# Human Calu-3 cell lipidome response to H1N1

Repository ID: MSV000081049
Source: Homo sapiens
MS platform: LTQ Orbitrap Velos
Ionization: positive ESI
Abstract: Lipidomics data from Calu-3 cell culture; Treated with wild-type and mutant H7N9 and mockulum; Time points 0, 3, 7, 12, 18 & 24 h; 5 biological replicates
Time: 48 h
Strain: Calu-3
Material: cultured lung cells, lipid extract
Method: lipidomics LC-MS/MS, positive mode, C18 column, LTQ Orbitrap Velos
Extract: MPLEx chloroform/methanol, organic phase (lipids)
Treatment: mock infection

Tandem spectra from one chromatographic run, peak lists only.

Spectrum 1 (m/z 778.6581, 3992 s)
strong (>30%): 183.9839 654.7881
medium (5-30%): 185.0061 186.0236 387.4525 392.3770 593.7296 603.6069 743.6663
weak (<5%): 761.8569

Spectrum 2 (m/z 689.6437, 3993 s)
strong (>30%): 265.2169 615.6689 671.6585
medium (5-30%): 321.3012 337.3222 350.4122 351.4316 406.4867 407.4050 597.6772

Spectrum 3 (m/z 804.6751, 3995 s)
strong (>30%): 183.9880 185.0680
medium (5-30%): 185.9998 663.8145
weak (<5%): 532.4415 550.4691 621.9497 633.5500 709.3732 786.6659

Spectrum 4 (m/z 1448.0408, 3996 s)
strong (>30%): 600.4827 847.5114 850.7214 875.6550 1412.8884 1430.4918
medium (5-30%): 601.7274 848.6580 849.6808 874.3508

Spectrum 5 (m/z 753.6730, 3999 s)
strong (>30%): 392.2861 393.2874 655.4854 735.7878 736.6741
medium (5-30%): 361.3018 364.2916 695.5381 710.5905 735.1345

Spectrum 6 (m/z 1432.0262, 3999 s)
strong (>30%): 851.4437 852.8799 853.9602 854.6318 1219.0166 1344.3783 1377.4631 1413.4392 1414.2496
medium (5-30%): 1297.1954

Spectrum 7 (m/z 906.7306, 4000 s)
strong (>30%): 625.6528 724.6370 783.7681 784.8406 847.7834 862.9850 872.1327 878.3978
medium (5-30%): 795.8131 848.6337

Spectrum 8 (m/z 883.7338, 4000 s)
strong (>30%): 184.0730 827.3976
medium (5-30%): 124.9998 185.0767 186.0774 621.2308 677.2934 828.4000
weak (<5%): 565.1634 771.3333

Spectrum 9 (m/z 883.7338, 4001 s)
strong (>30%): 599.5713 627.6449 827.4017 828.5221 865.8442
medium (5-30%): 573.5432 601.5026 615.4547 629.5723 824.6748

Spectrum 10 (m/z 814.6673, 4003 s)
strong (>30%): 184.0119 392.3375 797.8600
medium (5-30%): 364.2423 365.2577 393.3043 424.4568 452.4792 476.4364 477.4473

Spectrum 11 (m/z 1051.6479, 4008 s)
strong (>30%): 995.6337
medium (5-30%): 939.5947
weak (<5%): 845.6093 996.3831

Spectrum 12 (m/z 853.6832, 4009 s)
strong (>30%): 183.9692 794.6447 810.6952
medium (5-30%): 185.0293 597.6812 712.6831 765.4800 795.6298 836.2107
weak (<5%): 668.6392

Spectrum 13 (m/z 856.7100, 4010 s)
strong (>30%): 184.0226
medium (5-30%): 184.9992 186.0835 715.7812 838.7781
weak (<5%): 537.6037 574.6392 661.6346 673.5935 813.6531

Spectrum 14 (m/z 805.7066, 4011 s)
strong (>30%): 184.0729 185.0765
medium (5-30%): 146.9822 186.0775 187.0809 682.6401
weak (<5%): 124.9991 623.4459 623.5040 631.2938

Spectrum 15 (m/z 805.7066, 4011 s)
strong (>30%): 184.0427 186.0464 550.6368 621.6033 623.5150 682.6714 747.6570 763.6488 788.7499 789.8040

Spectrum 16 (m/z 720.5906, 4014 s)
strong (>30%): 183.9610
weak (<5%): 185.1151 482.4407 593.4385 594.4825 595.4296 660.5049 701.6797 702.7073 703.5157

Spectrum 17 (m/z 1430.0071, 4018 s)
strong (>30%): 851.4456 852.6292 853.5878
medium (5-30%): 577.6782 578.5555 579.4830 835.6326 880.6238 1168.8713 1411.9772

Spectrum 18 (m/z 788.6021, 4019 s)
strong (>30%): 184.0927
medium (5-30%): 185.0544 433.5078 504.3811 505.3233 516.6088 524.5320 691.1080 752.8054 771.5739

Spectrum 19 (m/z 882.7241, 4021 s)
strong (>30%): 184.0553 185.0332 598.8563 822.6594 823.6088 839.7843 864.9877
medium (5-30%): 599.7937 729.5446 741.8754

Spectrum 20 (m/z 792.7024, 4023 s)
strong (>30%): 493.4124 494.4972 602.6656 646.7395 668.7448 733.5686 775.7903
medium (5-30%): 184.0591 495.5042 603.6823

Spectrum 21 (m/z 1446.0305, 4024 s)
strong (>30%): 827.9716 847.5563 853.6772 855.5471 869.6255 871.5953 873.6113 1328.5186 1427.6888
medium (5-30%): 1429.5010

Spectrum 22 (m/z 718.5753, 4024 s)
strong (>30%): 183.9987
medium (5-30%): 265.2682 293.3167 377.4376 378.3860 433.4526 577.6462 643.6755 700.0273 700.7903

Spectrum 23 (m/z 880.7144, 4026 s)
strong (>30%): 184.0227
medium (5-30%): 739.7172 821.8038
weak (<5%): 184.9637 283.3420 592.6855 614.5630 820.7493 837.7738 862.7200

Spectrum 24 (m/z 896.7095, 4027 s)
strong (>30%): 184.0331 837.7832 879.0176
medium (5-30%): 492.5105 614.5688 632.5249 689.6296 809.7440 836.8633 838.6619

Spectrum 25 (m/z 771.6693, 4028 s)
strong (>30%): 399.9922 468.3189 488.3810 489.4776 544.4912 712.7343 725.6454 753.7369 755.0907 767.5759

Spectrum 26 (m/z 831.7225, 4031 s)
strong (>30%): 184.0252 691.7177
medium (5-30%): 575.6740 576.6597 647.6240 691.0135 745.6931 773.5995 814.7272 815.7004

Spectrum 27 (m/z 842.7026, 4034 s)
strong (>30%): 184.0350
medium (5-30%): 363.3980 585.6412 586.6838 812.6758 824.8628
weak (<5%): 539.3761 545.6655 760.6996 833.3021

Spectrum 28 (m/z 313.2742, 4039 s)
strong (>30%): 239.1987 257.2243
medium (5-30%): 95.0892 97.0814 109.0443 123.0683 125.1469 137.1544 165.1610 221.2647

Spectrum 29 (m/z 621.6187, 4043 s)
strong (>30%): 141.0823 155.1191 169.1561 183.1263 225.2522 281.2778 297.3442 309.2654 347.3589 365.4001

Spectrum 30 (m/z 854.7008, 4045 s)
strong (>30%): 184.0071
medium (5-30%): 185.0580
weak (<5%): 504.4740 573.4388 589.5494 593.6006 615.5406 796.7871 837.7906 838.7953

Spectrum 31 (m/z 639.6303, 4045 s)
strong (>30%): 307.2106 397.4564 608.4283 621.6760 622.4480
medium (5-30%): 184.0801 310.9615 358.1278 603.7289

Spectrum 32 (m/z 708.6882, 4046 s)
strong (>30%): 690.6677 691.7175 708.6910
medium (5-30%): 184.1675 339.2942 425.4733 426.3973 448.4751 663.5583 667.4009

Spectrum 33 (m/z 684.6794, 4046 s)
strong (>30%): 221.0843 225.0429 341.0181 355.0702 359.0284 429.0876 467.4095
medium (5-30%): 149.0447 266.2849 430.0893

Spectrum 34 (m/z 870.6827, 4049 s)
strong (>30%): 183.9907 462.2219 558.4075
medium (5-30%): 461.2977 542.4645 543.4669 614.6163 746.7262 811.7312 852.9200

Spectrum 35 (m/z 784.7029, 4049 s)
strong (>30%): 184.1432 501.4320 502.4916 725.7888
medium (5-30%): 264.2989 290.3367 488.4035 520.4774 600.7615 644.8521

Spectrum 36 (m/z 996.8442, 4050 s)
strong (>30%): 535.6433 537.6537 555.5895 563.6871 978.2748 979.1805 996.8425
medium (5-30%): 313.2966 658.6641 936.8135

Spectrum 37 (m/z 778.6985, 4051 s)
strong (>30%): 184.0732
medium (5-30%): 185.0768 186.0777 479.4092 493.4231 603.5343
weak (<5%): 95.0857 465.3944 507.4400 617.5508

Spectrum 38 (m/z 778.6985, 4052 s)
strong (>30%): 654.7137
medium (5-30%): 387.3442 479.6871 549.3887 585.2031 634.6011 655.8752 737.9807 763.5852 770.6632

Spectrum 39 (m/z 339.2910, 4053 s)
strong (>30%): 265.1991 339.2914
medium (5-30%): 109.1217 121.0267 123.0961 135.0835 247.2555
weak (<5%): 81.0719 165.1291 321.3039

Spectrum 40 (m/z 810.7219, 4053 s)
strong (>30%): 184.0730
medium (5-30%): 146.9817 207.9976 264.2684 603.5343 605.5400 627.5261
weak (<5%): 120.9664 164.0085 751.5098

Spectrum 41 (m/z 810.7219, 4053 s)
strong (>30%): 751.5743
medium (5-30%): 264.3184 502.7167 528.6372 627.6318 630.7343 648.6744 767.6667 792.8356 793.7394

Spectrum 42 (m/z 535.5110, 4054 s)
strong (>30%): 251.3044 281.2788 299.3091 313.3787 517.3204
medium (5-30%): 137.0354 151.1220 155.1339 261.1772 289.2952

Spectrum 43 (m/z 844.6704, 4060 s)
strong (>30%): 184.0780 588.8889 785.8413
medium (5-30%): 462.3595 504.8823 532.4448 684.6116 703.7941 825.8324 826.7205

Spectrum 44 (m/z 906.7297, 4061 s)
strong (>30%): 184.0329 847.7437
medium (5-30%): 723.7659 846.6277 863.5835
weak (<5%): 185.0897 592.5186 824.8081 848.9249 889.9360

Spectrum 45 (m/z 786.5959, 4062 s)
strong (>30%): 183.9386 504.5718 768.6959
medium (5-30%): 395.3964 520.5391 522.4524 533.3018 727.6384 729.1774 769.9645

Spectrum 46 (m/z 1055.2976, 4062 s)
strong (>30%): 356.1311 357.1672 424.1622 802.6611 811.5696 976.8646 1020.1664 1024.6377 1038.4620 1048.1959

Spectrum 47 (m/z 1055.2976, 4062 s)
strong (>30%): 355.0791 356.1042 429.1211 430.1478 503.1619 1037.6971
medium (5-30%): 489.1962 504.1740 865.7358 1019.5575

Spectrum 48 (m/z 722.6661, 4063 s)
strong (>30%): 184.0730
medium (5-30%): 185.0766 186.0775
weak (<5%): 104.1066 125.0001 133.0862 247.2057 291.2318 327.1745 359.2639

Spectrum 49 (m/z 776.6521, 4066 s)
strong (>30%): 184.0936
medium (5-30%): 438.4832 464.2670 537.3594 593.8198 652.7920 734.7792 767.7234
weak (<5%): 426.3456 758.8536

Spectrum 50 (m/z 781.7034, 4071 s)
strong (>30%): 781.6979
medium (5-30%): 313.3328 640.8169 657.9723 722.5634 723.6282 728.7749 738.7021 763.6426 764.5524

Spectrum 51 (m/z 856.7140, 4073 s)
strong (>30%): 184.0053
medium (5-30%): 185.0178
weak (<5%): 593.4666 674.7827 716.7864

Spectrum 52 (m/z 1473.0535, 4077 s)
strong (>30%): 644.3464 853.5782 871.5908 873.5897 874.4958 880.6194 881.6655 897.6345 1437.6121 1455.7490

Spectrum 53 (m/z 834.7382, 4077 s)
strong (>30%): 184.0730
medium (5-30%): 185.0767 186.0774 747.4879
weak (<5%): 95.0845 164.0082 187.0805 493.3322 651.4773 767.5801

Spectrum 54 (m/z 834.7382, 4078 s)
strong (>30%): 184.0810 474.3949 581.5776 651.5436 736.8058 747.5740 775.6431 791.7764 816.8186
medium (5-30%): 817.8094

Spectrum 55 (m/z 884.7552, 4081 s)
strong (>30%): 184.0459 537.4956 551.5647 565.5984 603.6898 628.6028 631.6120 743.8483 866.7947
medium (5-30%): 865.9658

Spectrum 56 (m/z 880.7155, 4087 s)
strong (>30%): 184.0245 820.7188 821.7988
medium (5-30%): 535.5378 837.6927
weak (<5%): 311.2811 697.7521 739.6903 819.8700 863.8236

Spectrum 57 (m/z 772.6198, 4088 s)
strong (>30%): 184.0219
medium (5-30%): 487.3373 489.4794 490.3741 504.3153 543.6176 544.4710 600.7166 628.7031 754.6660

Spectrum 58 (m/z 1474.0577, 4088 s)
strong (>30%): 599.5577 601.4674 872.7004 873.6198 874.6016 875.5530 876.6061
medium (5-30%): 575.4422 1456.2814 1457.1241

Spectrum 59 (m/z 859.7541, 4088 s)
strong (>30%): 184.0730
medium (5-30%): 124.9998 185.0767 186.0772
weak (<5%): 98.9840 104.1071 187.0815

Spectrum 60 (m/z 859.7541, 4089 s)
strong (>30%): 183.9766 719.7427 842.8322 843.8230
medium (5-30%): 185.1254 186.0934 603.6873 675.6831 718.8459 801.7711
